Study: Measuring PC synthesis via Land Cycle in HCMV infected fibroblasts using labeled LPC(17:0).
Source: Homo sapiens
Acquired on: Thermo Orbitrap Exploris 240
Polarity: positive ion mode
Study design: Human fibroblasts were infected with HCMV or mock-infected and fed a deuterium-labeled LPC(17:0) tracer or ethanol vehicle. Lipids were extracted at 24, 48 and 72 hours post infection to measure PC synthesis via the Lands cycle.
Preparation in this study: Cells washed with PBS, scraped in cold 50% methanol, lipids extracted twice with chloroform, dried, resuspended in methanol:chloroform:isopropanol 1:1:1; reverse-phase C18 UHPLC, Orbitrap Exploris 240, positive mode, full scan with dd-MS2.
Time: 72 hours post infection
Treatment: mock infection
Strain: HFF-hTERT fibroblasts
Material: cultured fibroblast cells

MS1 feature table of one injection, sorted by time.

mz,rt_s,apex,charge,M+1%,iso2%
790.430,88,1.1e5,-,-,-
1062.843,88,1.0e5,-,-,-
780.963,88,1.0e5,-,-,-
846.392,88,9.1e4,-,-,-
948.404,88,8.6e4,1,90,-
781.962,88,8.2e4,1,59,-
1263.466,88,6.2e4,-,-,-
743.760,88,6.0e4,-,-,-
957.354,88,5.4e4,-,-,-
758.701,88,4.2e4,-,-,-
956.355,88,4.1e4,-,-,-
770.535,89,3.8e5,-,-,-
786.437,89,3.6e5,-,-,-
759.663,89,2.2e5,-,-,-
723.485,89,1.4e5,-,-,-
1273.377,89,1.2e5,-,-,-
952.324,89,1.0e5,-,-,-
779.965,89,9.3e4,-,-,-
985.298,89,8.1e4,-,-,-
447.347,89,6.5e4,-,-,-
670.519,89,6.4e4,-,-,-
1054.411,89,6.3e4,-,-,-
1306.136,89,5.5e4,-,-,-
316.776,89,5.5e4,-,-,-
756.630,89,4.8e4,-,-,-
938.975,89,4.7e4,-,-,-
538.162,89,4.2e4,-,-,-
785.475,89,4.0e4,-,-,-
767.576,89,4.1e5,-,-,-
548.611,89,3.2e5,-,-,-
765.579,89,3.2e5,-,-,-
1301.111,89,2.2e5,-,-,-
1286.244,89,1.9e5,-,-,-
844.395,89,1.7e5,-,-,-
1132.191,89,1.3e5,-,-,-
778.522,89,1.2e5,-,-,-
1130.194,89,9.6e4,-,-,-
1274.338,89,9.2e4,-,-,-
1299.190,89,8.4e4,-,-,-
744.796,89,7.5e4,-,-,-
1010.283,89,7.2e4,-,-,-
612.561,89,7.0e4,-,-,-
954.840,89,7.0e4,1,83,-
953.840,89,6.6e4,-,-,-
1265.463,89,6.4e4,-,-,-
988.293,89,6.1e4,-,-,-
762.220,89,6.1e4,-,-,-
775.010,89,6.1e4,-,-,-
959.314,89,6.0e4,-,-,-
1362.028,89,5.3e4,-,-,-
761.586,89,5.3e4,-,-,-
949.366,89,4.3e4,-,-,-
900.357,90,4.0e5,-,-,-
778.449,90,3.8e5,-,-,-
606.569,90,3.6e5,-,-,-
956.318,90,3.6e5,-,-,-
762.622,90,3.6e5,-,-,-
769.573,90,3.5e5,-,-,-
430.697,90,3.0e5,-,-,-
960.312,90,3.0e5,-,-,-
840.401,90,3.0e5,-,-,-
898.360,90,2.9e5,-,-,-
432.694,90,2.8e5,-,-,-
1298.153,90,2.8e5,-,-,-
838.404,90,2.7e5,-,-,-
664.529,90,2.7e5,-,-,-
773.493,90,2.6e5,-,-,-
760.624,90,2.6e5,-,-,-
776.525,90,2.5e5,-,-,-
1016.274,90,2.5e5,-,-,-
1288.243,90,2.5e5,-,-,-
1014.277,90,2.5e5,-,-,-
768.538,90,2.4e5,-,-,-
757.665,90,2.3e5,-,-,-
763.582,90,2.3e5,-,-,-
550.608,90,2.3e5,-,-,-
1304.070,90,2.2e5,-,-,-
902.354,90,2.1e5,-,-,-
374.735,90,2.1e5,-,-,-
546.614,90,2.0e5,-,-,-
256.821,90,1.9e5,-,-,-
1278.332,90,1.9e5,-,-,-
1285.285,90,1.9e5,-,-,-
962.310,90,1.9e5,-,-,-
1281.289,90,1.8e5,-,-,-
610.564,90,1.7e5,-,-,-
946.407,90,1.6e5,1,63,-
726.481,90,1.5e5,-,-,-
428.700,90,1.5e5,-,-,-
662.532,90,1.5e5,-,-,-
758.627,90,1.5e5,-,-,-
1134.187,90,1.4e5,-,-,-
1309.102,90,1.4e5,-,-,-
1275.375,90,1.3e5,-,-,-
1289.204,90,1.2e5,-,-,-
552.605,90,1.2e5,-,-,-
258.818,90,1.2e5,-,-,-
749.752,90,1.2e5,-,-,-
1366.023,90,1.1e5,1,46,-
1302.074,90,1.1e5,-,-,-
